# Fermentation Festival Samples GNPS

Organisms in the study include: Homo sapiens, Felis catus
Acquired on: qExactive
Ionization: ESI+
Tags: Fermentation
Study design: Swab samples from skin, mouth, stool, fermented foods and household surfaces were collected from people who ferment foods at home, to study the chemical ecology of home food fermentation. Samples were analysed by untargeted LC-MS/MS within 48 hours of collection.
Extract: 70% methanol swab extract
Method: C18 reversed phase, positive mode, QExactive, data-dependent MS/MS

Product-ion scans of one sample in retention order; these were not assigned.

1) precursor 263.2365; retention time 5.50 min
[105.0702,12]|[107.0858,20]|[109.1014,68]|[113.0964,4]|[119.0857,24]|[121.1013,30]|[123.1169,34]|[133.1011,32]|[135.1168,26]|[137.0960,5]|[137.1325,13]|[147.1167,28]|[149.1324,23]|[151.1115,4]|[151.1480,9]|[161.1322,28]|[163.1480,21]|[165.1637,16]|[175.1480,21]|[177.1637,6]|[179.1794,10]|[189.1637,14]|[203.1792,6]|[205.1945,4]|[217.1944,4]|[219.2108,6]|[245.2260,96]|[263.2365,100]

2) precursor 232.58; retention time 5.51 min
[105.0338,100]|[106.0371,12]|[163.0752,6]|[179.0012,13]|[197.0119,62]|[198.0155,7]|[215.0224,22]

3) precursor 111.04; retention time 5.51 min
[111.0271,2]|[111.0443,9]|[111.0807,100]|[111.1171,20]

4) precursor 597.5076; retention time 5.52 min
[105.0701,15]|[107.0857,21]|[109.1014,43]|[111.1170,59]|[119.0857,22]|[121.1012,29]|[123.0806,8]|[123.1168,28]|[125.0961,10]|[125.1325,19]|[133.1011,44]|[135.1167,28]|[137.0960,16]|[137.1323,12]|[139.1115,12]|[147.1166,43]|[149.1323,33]|[151.1115,25]|[151.1478,12]|[153.1272,12]|[161.1322,43]|[163.1479,28]|[165.1272,27]|[165.1634,13]|[167.1427,13]|[175.1479,35]|[179.1428,27]|[179.1790,15]|[181.1584,13]|[189.1635,28]|[193.1585,19]|[203.1795,9]|[207.1740,12]|[221.2258,14]|[245.2259,100]|[263.2365,62]

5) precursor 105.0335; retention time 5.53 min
[103.0546,2]|[105.0338,100]

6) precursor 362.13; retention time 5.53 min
[105.0337,100]|[106.0371,28]|[107.0391,6]|[163.0751,94]|[164.0785,73]|[165.0807,50]|[197.0119,11]|[215.0224,4]|[321.2392,7]

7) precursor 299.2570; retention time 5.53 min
[105.0701,39]|[107.0858,55]|[109.1014,100]|[111.0806,17]|[111.1170,74]|[119.0857,65]|[121.1012,63]|[123.0803,17]|[123.1169,53]|[125.0961,15]|[125.1325,15]|[133.1011,96]|[135.1167,52]|[137.0960,31]|[137.1322,22]|[139.1115,16]|[147.1167,78]|[149.1325,48]|[151.1115,31]|[151.1483,17]|[153.1273,13]|[161.1322,77]|[163.1479,39]|[165.1272,29]|[165.1636,13]|[167.1428,12]|[175.1480,52]|[179.1429,24]|[179.1792,14]|[189.1634,37]|[193.1585,15]|[203.1794,12]|[219.2109,14]|[221.2256,14]|[245.2260,76]|[263.2363,29]

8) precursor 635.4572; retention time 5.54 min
[243.0898,14]|[261.1003,6]|[319.1935,14]|[337.2043,100]|[355.2148,67]

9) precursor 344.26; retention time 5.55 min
[105.0338,99]|[106.0371,52]|[163.0751,100]|[164.0785,92]|[344.2557,31]

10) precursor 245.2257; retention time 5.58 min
[105.0700,14]|[107.0857,13]|[109.1014,14]|[119.0856,26]|[121.1013,24]|[123.1169,6]|[133.1011,34]|[135.1167,15]|[137.1324,5]|[147.1167,36]|[149.1324,18]|[161.1323,36]|[163.1479,22]|[175.1478,28]|[177.1630,3]|[189.1639,19]|[203.1795,8]|[245.2260,100]

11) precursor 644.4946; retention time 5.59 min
[111.1170,9]|[117.0912,11]|[131.0703,5]|[133.0859,100]|[177.1120,20]

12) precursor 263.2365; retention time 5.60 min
[105.0702,13]|[107.0857,20]|[109.1014,59]|[119.0857,20]|[121.1013,27]|[123.1169,29]|[133.1012,28]|[135.1165,14]|[137.1322,12]|[147.1166,29]|[149.1325,19]|[151.1481,9]|[161.1323,24]|[163.1480,17]|[165.1638,14]|[175.1480,24]|[177.1634,7]|[179.1791,9]|[189.1633,13]|[203.1790,6]|[205.1949,5]|[217.1950,6]|[219.2113,5]|[245.2259,83]|[263.2364,100]
